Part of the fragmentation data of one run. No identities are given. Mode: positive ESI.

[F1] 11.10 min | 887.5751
515.2462 = 8 | 531.2384 = 19 | 532.2416 = 5 | 548.2675 = 13 | 549.2696 = 40 | 550.2712 = 13 | 551.2698 = 8 | 559.2352 = 19
560.2381 = 7 | 575.2623 = 5 | 591.2586 = 61 | 592.2623 = 15 | 593.2674 = 9 | 608.2818 = 27 | 608.3569 = 9 | 609.2713 = 30
610.2721 = 13 | 827.5701 = 7 | 828.5741 = 12 | 869.5687 = 7 | 885.5897 = 5 | 887.5761 = 100

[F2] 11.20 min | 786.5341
123.0910 = 18 | 124.0869 = 100 | 125.0837 = 6 | 127.0848 = 4 | 495.2600 = 8 | 496.2730 = 2 | 551.3211 = 3 | 663.4568 = 10
664.4515 = 2 | 665.4499 = 2 | 685.4376 = 4 | 686.4238 = 3

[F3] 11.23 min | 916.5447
172.0959 = 34 | 194.0778 = 4 | 251.1213 = 4 | 254.0985 = 100 | 255.1025 = 13 | 256.1129 = 6 | 503.2345 = 6 | 591.2571 = 6
592.2750 = 4 | 607.2368 = 6 | 685.4351 = 40 | 686.4360 = 15 | 687.4547 = 6

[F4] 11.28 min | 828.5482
124.0865 = 11 | 125.0775 = 5 | 148.0890 = 16 | 162.1012 = 7 | 163.0988 = 11 | 164.1192 = 12 | 165.1129 = 65 | 166.0971 = 100
166.1369 = 7 | 167.0805 = 18 | 167.1170 = 14 | 168.0827 = 11 | 168.1110 = 11 | 170.1279 = 5 | 685.4314 = 9 | 825.7074 = 9

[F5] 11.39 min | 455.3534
133.1010 = 3 | 187.0394 = 2 | 189.0923 = 100 | 190.0950 = 10 | 191.0986 = 3 | 453.3342 = 3 | 453.4021 = 2 | 455.3517 = 45

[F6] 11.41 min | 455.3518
187.0333 = 2 | 189.0911 = 100 | 190.0943 = 23 | 191.0978 = 4 | 202.1018 = 4 | 206.1535 = 3 | 453.3329 = 4 | 455.3522 = 54

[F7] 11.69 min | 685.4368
684.5501 = 3 | 685.4346 = 100 | 685.5321 = 7

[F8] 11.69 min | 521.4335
270.3125 = 5 | 507.4369 = 6 | 519.2849 = 7 | 519.4191 = 46 | 521.4320 = 100

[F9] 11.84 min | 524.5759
254.0961 = 8 | 270.3169 = 6 | 508.4172 = 5 | 521.4940 = 6 | 522.4272 = 6 | 522.5969 = 100 | 522.6954 = 7

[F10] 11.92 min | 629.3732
165.1709 = 6 | 629.3735 = 100

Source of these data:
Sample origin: Cyanobacteria
Mass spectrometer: maXis
Study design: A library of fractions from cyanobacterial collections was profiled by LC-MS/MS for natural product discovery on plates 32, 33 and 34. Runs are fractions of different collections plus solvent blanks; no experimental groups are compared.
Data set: Cyanobacteria Plate 32 33 34
